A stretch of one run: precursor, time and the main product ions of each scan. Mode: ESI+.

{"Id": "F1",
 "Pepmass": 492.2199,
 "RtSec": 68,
 "mass_to_charge": [130.0607,150.0683,151.0733,158.0591,181.1129,230.1381,241.0738,253.0772,274.1304,275.0915,275.1313,288.0966,309.0803,309.1258,331.1346,345.1307,354.1426,363.6521,392.1213,393.1048,411.6627,420.6724,425.1682,433.6783,434.1818,434.6759,442.6839,443.1877,449.1442,470.2041,470.7060,471.2046,483.2157,483.7148,487.1571,492.2199],
 "height": [4,75,9,4,3,5,3,4,43,5,13,4,5,6,13,5,8,3,6,8,9,4,4,17,7,3,6,4,9,14,5,4,19,7,10,100]}

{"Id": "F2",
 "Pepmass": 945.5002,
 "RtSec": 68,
 "mass_to_charge": [150.0685,153.1158,181.1140,209.1108,268.1142,292.1519,295.1535,386.1998,387.2029,407.1891,425.1985,469.2400,503.2813,719.3652,770.4108,771.4140,927.4886,928.4908,929.4953],
 "height": [13,4,15,31,8,5,7,100,22,5,13,8,4,6,8,4,28,14,5]}

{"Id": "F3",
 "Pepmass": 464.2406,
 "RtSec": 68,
 "mass_to_charge": [119.0592,130.0617,131.0645,136.0867,137.0866,139.0627,150.0684,151.0703,152.0358,153.1160,158.0577,167.0604,179.0608,181.1150,186.1298,196.0915,209.1108,224.0867,241.1087,264.1611,266.1314,268.1146,269.1222,269.1585,292.1557,295.1483,347.7021,348.1976,352.6949,353.1961,361.6986,362.1982,407.1881,424.2248,425.1941,438.2665],
 "height": [9,100,10,81,10,11,77,15,7,11,52,18,13,29,21,10,19,32,10,22,7,65,17,7,10,16,15,7,17,10,7,8,13,11,19,7]}

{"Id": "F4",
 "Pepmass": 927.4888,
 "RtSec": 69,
 "mass_to_charge": [150.0705,153.1179,181.1150,182.1169,209.1104,210.1118,259.1150,268.1168,274.1320,292.1571,295.1546,296.1565,324.1461,342.1554,386.1991,387.2034,407.1833,425.1948,469.2371,622.0310,644.0162,719.3631,770.4120,772.4177,923.4462,927.4880],
 "height": [18,10,19,5,68,8,6,17,6,7,8,4,4,5,100,20,7,15,9,5,6,11,6,5,4,26]}

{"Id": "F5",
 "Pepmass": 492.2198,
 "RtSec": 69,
 "mass_to_charge": [150.0678,151.0732,158.0607,241.0689,274.1305,275.0937,275.1364,276.1336,288.0974,297.1070,300.1177,309.0757,309.1244,322.1281,328.0764,331.1375,345.1335,354.1425,375.0926,392.1179,393.0981,411.6609,424.6756,433.6780,434.1787,442.6840,443.1935,449.1457,470.2049,470.7040,471.2014,483.2131,483.7098,484.2179,487.1556,492.2186],
 "height": [73,12,5,5,53,7,6,4,7,4,4,5,7,5,4,5,5,8,9,9,5,6,6,15,11,11,5,6,7,8,4,16,4,4,16,100]}

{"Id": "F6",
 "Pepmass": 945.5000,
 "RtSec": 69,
 "mass_to_charge": [150.0687,153.1165,181.1135,209.1109,210.1126,268.1152,292.1532,295.1535,386.1992,387.2027,388.2069,425.1973,469.2406,503.2808,719.3664,770.4114,927.4881,928.4915],
 "height": [21,4,13,33,4,8,5,10,100,26,4,15,10,4,6,9,25,17]}

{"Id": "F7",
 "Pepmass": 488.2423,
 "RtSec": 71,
 "mass_to_charge": [106.0379,107.0396,114.0655,123.0667,142.0622,150.0685,151.0698,162.0309,167.0623,179.0613,185.0707,243.0655,246.0800,274.1313,275.1349,295.1524,298.1622,300.9052,308.1475,324.8791,326.1589,331.1364,334.8886,339.7010,344.6961,354.1400,354.2120,396.2683,420.1566,421.1521,421.2360,433.7439,445.2744,473.2350,483.2081,483.7178],
 "height": [6,5,20,9,23,100,10,6,12,14,6,11,5,22,12,12,10,6,19,5,13,6,5,6,6,9,5,5,9,5,11,6,5,8,6,6]}

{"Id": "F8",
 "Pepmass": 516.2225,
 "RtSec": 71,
 "mass_to_charge": [150.0682,244.0819,283.1129,304.1269,323.1346,324.1455,363.1530,392.6582,403.6661,413.1870,425.6757,426.1834,435.1861,453.1991,453.7053,462.2079,462.7149,466.6853,475.2173,475.7207,484.2225,484.7260,485.2249,486.2244,487.2306,507.2092,516.2217],
 "height": [42,10,5,6,5,6,5,4,7,5,7,4,4,8,6,12,10,4,10,7,100,55,15,7,9,5,30]}

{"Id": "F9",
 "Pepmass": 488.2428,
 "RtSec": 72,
 "mass_to_charge": [86.0669,106.0381,114.0661,123.0680,142.0636,150.0690,151.0687,162.0323,167.0634,179.0603,181.1140,226.1413,243.0650,244.0810,252.1538,280.1476,282.1320,295.1500,297.1573,298.1609,308.1488,326.1609,339.7048,344.6945,354.2000,356.1543,358.6936,420.1483,421.2593,425.2344,428.2552,439.2522,446.2744,447.2375,447.7380,473.2350],
 "height": [10,32,29,12,28,100,12,22,11,21,9,16,37,10,9,10,7,27,8,8,33,23,19,10,7,11,10,20,11,7,12,7,10,9,11,7]}

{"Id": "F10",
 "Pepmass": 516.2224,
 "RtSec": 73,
 "mass_to_charge": [150.0686,151.0697,244.0809,261.0924,301.1207,304.1319,324.1481,337.1402,378.1437,392.6610,403.6723,412.6795,420.6927,425.6814,434.6879,435.1924,453.1967,453.7040,462.2078,462.7119,463.2056,466.2127,475.2133,475.7214,484.2220,484.7231,485.2248,485.7242,507.2204,516.2251],
 "height": [50,5,11,4,5,5,4,5,6,5,5,4,4,8,9,8,9,7,19,12,5,6,18,8,100,43,15,6,7,27]}

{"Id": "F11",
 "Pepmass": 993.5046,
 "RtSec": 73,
 "mass_to_charge": [150.0676,162.0347,179.0623,243.0648,244.0747,295.1544,296.1575,308.1500,326.1603,327.1651,356.1511,420.1527,421.1566,421.2363,422.1543,439.2502,440.2593,519.2233,533.2415,537.2391,650.3367,715.3558,716.3461,733.3595,734.3715,834.4089,835.4094,836.4133,876.4112,911.4926,912.5011,957.4740,958.4841,975.4957,976.4979,977.4989],
 "height": [7,8,7,37,8,14,7,39,54,9,10,100,20,6,10,44,8,6,14,17,5,12,5,11,6,54,21,7,5,14,7,12,8,41,29,7]}

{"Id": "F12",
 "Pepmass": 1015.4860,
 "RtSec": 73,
 "mass_to_charge": [644.0098,951.4833,952.4915,953.4910,954.4829,1015.4865],
 "height": [3,55,31,9,2,100]}

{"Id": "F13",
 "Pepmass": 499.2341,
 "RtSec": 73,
 "mass_to_charge": [86.0666,106.0391,114.0655,123.0657,142.0632,150.0684,151.0683,162.0343,167.0635,179.0618,185.0726,225.1085,226.1401,243.0667,244.0662,295.1518,297.1544,298.1651,308.1486,310.1653,323.6697,326.1572,339.7002,344.6939,353.7020,354.2053,356.1544,358.6925,359.1957,385.7003,412.2156,420.1502,433.7366,439.2448,447.2396,473.2425],
 "height": [8,18,39,8,41,100,23,10,11,17,15,10,10,22,8,24,15,14,32,7,11,17,10,19,21,8,8,18,9,8,8,21,8,10,10,9]}

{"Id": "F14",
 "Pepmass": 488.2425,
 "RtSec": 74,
 "mass_to_charge": [106.0373,114.0657,123.0668,142.0636,150.0677,151.0687,162.0324,167.0598,179.0624,185.0714,210.1054,225.1034,226.1412,243.0658,244.0730,277.1478,295.1539,296.1587,298.1650,308.1505,326.1551,333.1716,344.1714,344.6961,345.1971,353.6997,358.6936,359.1924,360.1480,393.2440,406.1942,410.2353,420.1522,421.2357,447.2372,473.2383],
 "height": [32,25,7,38,100,15,16,11,13,11,7,8,12,22,11,8,36,15,11,34,13,12,8,10,8,12,14,10,7,7,9,16,8,11,14,11]}

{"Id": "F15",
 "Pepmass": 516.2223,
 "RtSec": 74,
 "mass_to_charge": [150.0684,151.0716,244.0831,282.1165,295.1256,315.1223,392.6560,404.1753,413.6748,425.6811,426.1812,427.6927,434.6838,435.1895,453.2061,453.7048,462.2060,462.7059,475.2167,475.7162,484.2206,484.7234,485.2253,486.2197,487.2339,507.2196,516.2227],
 "height": [39,4,12,6,5,5,4,5,5,6,4,4,6,5,7,5,19,8,10,9,100,51,20,5,5,7,33]}

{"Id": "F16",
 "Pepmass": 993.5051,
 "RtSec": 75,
 "mass_to_charge": [142.0627,150.0681,162.0327,179.0617,243.0635,244.0772,295.1511,308.1478,309.1521,326.1601,327.1597,356.1542,420.1527,421.1550,421.2371,439.2497,440.2536,533.2366,537.2361,538.2397,650.3268,715.3479,716.3513,733.3592,834.4114,835.4155,836.4194,876.4247,883.4973,911.4957,912.4958,957.4877,958.4761,975.4888,976.4968,977.4919],
 "height": [8,7,10,8,43,7,13,46,8,56,6,12,100,24,6,56,19,10,17,7,8,16,7,20,54,26,8,6,9,19,9,13,6,32,27,9]}

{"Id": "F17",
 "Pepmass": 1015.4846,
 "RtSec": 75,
 "mass_to_charge": [516.2198,516.7217,951.4882,952.4877,953.4929,1015.4870],
 "height": [5,2,51,26,11,100]}

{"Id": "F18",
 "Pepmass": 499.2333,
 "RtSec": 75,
 "mass_to_charge": [86.0669,106.0384,114.0629,142.0622,150.0690,151.0672,167.0596,179.0617,185.0723,197.1112,243.0669,283.1552,295.1534,296.1483,297.1570,298.1667,308.1469,326.1629,333.1795,339.7013,340.2033,344.6979,353.7020,354.2027,356.1577,358.6927,359.1934,393.2426,410.2358,420.1507,421.2335,429.2485,433.2365,438.2660,442.2451,492.2735],
 "height": [6,33,28,46,100,25,8,17,11,8,40,10,18,10,8,9,36,22,7,16,15,13,25,9,7,15,7,8,7,17,7,6,10,8,7,7]}

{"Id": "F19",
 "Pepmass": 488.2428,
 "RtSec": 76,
 "mass_to_charge": [74.0302,106.0367,114.0645,142.0616,150.0685,151.0693,162.0360,167.0593,179.0606,185.0721,197.1116,225.1052,226.1391,243.0631,244.0652,252.1561,280.1547,282.1394,295.1534,296.1505,298.1668,302.1455,308.1482,323.6722,325.1826,326.1586,344.6933,345.2003,353.7079,354.2096,356.1549,358.6897,410.2360,420.1525,425.2279,473.2360],
 "height": [10,53,33,65,100,27,13,12,35,14,11,12,11,36,9,12,11,8,41,12,21,9,46,11,8,25,20,16,13,12,12,11,8,20,9,12]}

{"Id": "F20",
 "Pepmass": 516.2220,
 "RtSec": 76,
 "mass_to_charge": [150.0678,151.0720,244.0808,282.1173,301.1274,304.1343,323.1348,337.1374,346.1465,363.1483,403.6670,413.1800,416.6768,420.6823,434.6865,435.1874,453.2071,462.2092,462.7090,475.2156,475.7123,484.2221,484.7230,485.2252,485.7312,507.2156,516.2253],
 "height": [47,11,14,7,6,4,5,6,5,4,7,5,6,5,5,4,6,13,10,18,7,100,42,18,6,6,42]}

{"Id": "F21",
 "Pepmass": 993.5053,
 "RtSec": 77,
 "mass_to_charge": [151.0648,162.0332,167.0596,243.0648,244.0748,295.1532,308.1496,309.1516,326.1600,327.1670,356.1536,420.1523,421.1564,421.2357,422.1543,439.2510,440.2524,533.2394,537.2380,538.2381,650.3215,715.3491,716.3529,733.3592,734.3624,834.4086,835.4161,836.4106,876.4274,911.4956,912.4895,957.4798,958.4858,975.4955,976.4953,977.5014],
 "height": [7,13,6,51,8,21,58,7,60,8,16,100,32,10,8,57,14,17,28,7,9,16,8,17,9,56,28,8,7,22,14,17,10,43,22,11]}

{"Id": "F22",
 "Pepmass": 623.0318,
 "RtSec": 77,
 "mass_to_charge": [289.9305,329.9504,331.9450,351.9506,353.9478,393.9633,413.9716,415.9669,455.9833,457.9789,475.9899,477.9857,478.9844,540.0042,541.0065,558.0155,623.0319],
 "height": [6,4,9,6,4,17,11,11,14,6,20,31,4,84,9,27,100]}

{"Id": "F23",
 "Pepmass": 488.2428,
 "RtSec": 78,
 "mass_to_charge": [106.0384,114.0640,123.0670,142.0617,150.0688,151.0723,162.0329,167.0624,168.0841,185.0707,197.1123,226.1384,243.0647,292.1492,295.1525,297.1534,298.1631,302.1523,308.1479,326.1589,333.1678,339.7034,344.6967,354.1985,358.6879,366.2038,404.2257,412.7106,420.1525,421.1530,421.2367,433.2285,439.2574,447.2299,447.7446,463.2654],
 "height": [24,59,7,43,100,16,23,6,7,17,11,10,36,7,39,9,16,9,28,22,7,9,20,8,10,7,7,7,25,7,8,9,7,8,8,7]}

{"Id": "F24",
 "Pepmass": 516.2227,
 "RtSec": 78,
 "mass_to_charge": [150.0686,151.0729,244.0825,282.1189,295.1276,296.1276,323.1364,337.1414,392.1717,392.6606,403.6734,412.6843,425.6776,427.6939,428.1982,451.1929,453.2010,462.2066,462.7129,463.2118,470.2180,475.2154,475.7168,484.2222,484.7245,485.2230,485.7193,487.2181,507.2218,509.2322,516.2225],
 "height": [51,6,22,9,5,4,5,7,4,4,5,4,7,4,5,4,6,24,10,4,5,24,11,100,58,25,6,5,9,4,40]}

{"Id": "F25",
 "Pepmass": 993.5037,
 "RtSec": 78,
 "mass_to_charge": [142.0613,150.0675,151.0674,162.0335,243.0643,244.0691,295.1533,308.1506,309.1526,326.1600,327.1663,356.1517,420.1525,421.1559,421.2391,422.1540,439.2490,440.2501,533.2437,537.2343,538.2401,715.3501,716.3583,733.3582,733.4258,734.3653,770.4165,834.4075,835.4101,836.4166,911.4938,912.4995,957.4797,958.4831,975.4883,976.4905],
 "height": [5,7,6,10,54,8,20,39,8,48,6,12,100,28,7,8,42,11,9,15,6,17,6,15,6,9,7,40,19,11,18,8,11,8,30,15]}

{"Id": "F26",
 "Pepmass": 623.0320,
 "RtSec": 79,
 "mass_to_charge": [269.9230,289.9316,290.9151,331.9425,351.9517,353.9474,373.9563,393.9629,413.9702,415.9669,455.9832,457.9791,475.9879,477.9848,478.9828,540.0032,541.0057,558.0153,559.0197,623.0314],
 "height": [4,5,4,9,7,5,4,22,11,11,16,6,19,32,4,90,11,28,5,100]}

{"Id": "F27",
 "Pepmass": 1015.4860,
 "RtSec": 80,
 "mass_to_charge": [357.1882,589.3218,622.0323,819.9718,907.4520,947.4651,948.4417,951.4836,952.4892,953.4948,1011.4368,1012.4652,1015.4869],
 "height": [3,4,3,3,3,4,4,53,44,12,4,7,100]}

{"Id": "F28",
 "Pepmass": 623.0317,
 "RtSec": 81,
 "mass_to_charge": [269.9237,289.9305,290.9147,331.9427,351.9507,373.9578,393.9629,413.9702,415.9658,455.9823,457.9779,475.9906,477.9849,540.0036,541.0076,558.0148,623.0313],
 "height": [4,6,4,9,8,4,20,13,12,14,4,19,32,81,9,28,100]}

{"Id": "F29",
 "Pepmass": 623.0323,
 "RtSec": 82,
 "mass_to_charge": [289.9309,311.9352,331.9423,351.9517,353.9458,393.9627,395.9584,413.9701,415.9665,455.9826,457.9793,475.9884,477.9851,478.9822,540.0035,541.0065,558.0139,623.0322],
 "height": [6,4,9,7,4,18,4,13,11,17,6,18,29,4,88,10,27,100]}

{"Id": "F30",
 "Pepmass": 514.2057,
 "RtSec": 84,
 "mass_to_charge": [107.0245,140.0833,150.0682,168.0790,244.0793,250.9284,271.0933,287.1059,335.1194,344.1343,390.6665,407.1642,410.6571,414.6546,418.6685,423.6668,432.6775,440.1803,460.1882,460.7052,468.1934,473.1975,473.6991,482.2059,482.7064,483.2133,483.7131,484.2248,484.7224,485.2146,485.7123,486.4563,491.7167,492.2139,511.1815,514.2050],
 "height": [5,8,39,5,13,5,5,5,12,10,5,6,5,5,6,5,6,6,6,5,5,12,10,100,75,17,7,7,7,12,5,5,5,5,6,32]}

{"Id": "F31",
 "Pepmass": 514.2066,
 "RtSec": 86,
 "mass_to_charge": [140.0824,150.0680,238.0967,244.0806,250.9211,273.0941,294.1209,301.1228,302.1165,321.1256,335.1212,344.1271,348.1359,356.1459,377.1366,404.6595,412.6706,424.1680,425.6833,432.6721,433.1799,451.6882,453.7000,455.6636,460.1875,460.6986,468.1982,473.2015,473.7090,482.2052,482.7066,483.2062,483.7057,485.2131,485.7164,514.2056],
 "height": [10,54,6,12,7,7,6,13,12,10,15,13,8,7,8,9,8,9,7,10,11,9,7,7,11,6,7,9,8,100,70,33,10,7,8,39]}

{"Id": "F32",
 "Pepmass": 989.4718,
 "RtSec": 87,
 "mass_to_charge": [140.0804,150.0693,151.0689,168.0807,179.0642,243.0653,244.0626,269.1352,270.1363,295.1557,326.1100,334.1649,356.1546,417.2082,418.2148,420.1531,421.1520,422.1462,435.2163,436.2143,503.1910,504.1944,537.2339,644.0058,703.3063,704.3192,729.3907,907.4686,908.4625,909.4831,953.4540,954.4525,971.4617,972.4693,973.4686],
 "height": [8,4,5,11,9,54,5,14,9,8,6,6,12,21,8,100,22,10,30,6,31,7,13,6,6,5,8,13,10,6,8,9,34,19,7]}

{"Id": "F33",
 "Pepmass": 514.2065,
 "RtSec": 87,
 "mass_to_charge": [72.0490,140.0821,142.0631,150.0687,151.0687,179.0606,244.0821,280.0989,285.1046,290.1108,293.1036,302.1154,321.1263,326.1118,344.1291,403.6615,423.6731,424.1606,425.6703,427.1803,432.6711,447.1590,455.6625,460.1930,468.2025,473.1985,473.7028,474.2041,475.2181,482.2068,482.7069,483.2057,483.7074,484.2259,491.2114,514.2045],
 "height": [4,4,4,62,4,4,18,6,5,8,5,5,7,6,11,4,6,6,4,4,12,9,5,8,4,17,18,6,5,100,51,18,7,8,11,29]}

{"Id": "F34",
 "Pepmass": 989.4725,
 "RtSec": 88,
 "mass_to_charge": [140.0844,141.0873,150.0689,151.0630,168.0830,179.0620,243.0650,244.0830,245.0636,269.1337,295.1542,326.1085,334.1687,356.1532,417.2069,418.2042,420.1519,421.1581,422.1552,435.2191,436.2265,503.1937,504.1953,505.1953,519.2300,537.2322,538.2324,685.3044,703.3111,907.4591,908.4650,953.4515,954.4482,971.4635,972.4645,973.4559],
 "height": [8,6,15,9,19,14,54,8,5,19,13,20,7,12,23,6,100,28,6,28,5,20,6,6,5,12,5,8,13,16,12,14,10,40,28,10]}

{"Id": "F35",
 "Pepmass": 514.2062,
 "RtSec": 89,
 "mass_to_charge": [140.0833,150.0685,168.0786,244.0805,271.0922,273.0947,287.1075,290.1158,293.1092,301.1017,302.1141,308.1158,344.1265,376.1390,387.6559,396.6615,397.1612,401.6580,404.6550,416.1593,423.6578,424.1614,432.6700,460.1974,460.6938,473.2009,473.7023,482.2061,482.7076,483.2081,483.7058,484.2220,485.2204,485.7097,491.2188,514.2067],
 "height": [16,52,8,19,5,7,10,6,7,7,7,6,9,8,7,8,8,8,7,7,7,6,12,8,6,19,12,100,59,33,8,12,8,7,6,37]}

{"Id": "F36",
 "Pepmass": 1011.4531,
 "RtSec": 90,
 "mass_to_charge": [158.9403,226.9315,622.0411,644.0183,947.4577,948.4505,949.4644,952.5346,1011.4512],
 "height": [6,5,6,12,77,29,12,6,100]}

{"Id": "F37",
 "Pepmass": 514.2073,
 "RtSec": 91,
 "mass_to_charge": [150.0681,151.0703,244.0798,271.1049,273.1104,287.1056,290.1110,293.1068,321.1251,326.1177,335.1216,336.1226,344.1251,376.1232,396.6587,397.1643,403.1619,423.6643,432.6761,440.1822,451.1832,451.6837,453.6908,460.1882,460.6934,462.2009,473.1960,474.2000,482.2069,482.7083,483.2116,483.7073,484.2174,484.7284,485.2190,514.2046],
 "height": [44,5,14,5,5,4,6,5,11,5,5,5,6,8,8,5,5,7,6,5,5,4,5,19,6,5,14,6,100,35,11,5,7,7,13,24]}

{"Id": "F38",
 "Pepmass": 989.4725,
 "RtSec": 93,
 "mass_to_charge": [140.0828,150.0659,151.0646,162.0401,168.0801,179.0613,226.9336,242.1362,243.0645,244.0681,295.1552,326.1042,334.1668,356.1489,371.1840,373.1913,417.2046,418.2123,420.1527,421.1559,435.2191,436.2192,503.1896,537.2407,620.2738,640.3284,644.0021,805.3849,907.4643,908.4555,909.4680,953.4724,954.4379,971.4665,972.4634,973.4876],
 "height": [7,7,12,9,24,7,5,5,59,8,11,12,5,9,5,5,17,9,100,27,30,10,12,6,5,5,13,6,8,7,6,8,7,36,19,7]}

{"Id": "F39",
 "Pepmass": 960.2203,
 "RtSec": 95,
 "mass_to_charge": [339.1824,341.1969,342.1994,343.2176,357.1966,644.0104,645.0126],
 "height": [44,22,5,4,7,100,16]}

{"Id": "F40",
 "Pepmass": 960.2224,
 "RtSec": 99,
 "mass_to_charge": [158.9412,339.1825,340.1874,341.1570,341.1961,342.1987,343.2087,357.1916,358.2051,644.0093,645.0136,646.0106],
 "height": [5,65,17,4,22,6,6,19,7,100,16,5]}

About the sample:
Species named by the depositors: Rivulariaceae
Instrument: maXis
This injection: method: C18 reversed phase LC-MS/MS, maXis Q-TOF, ESI
Dataset: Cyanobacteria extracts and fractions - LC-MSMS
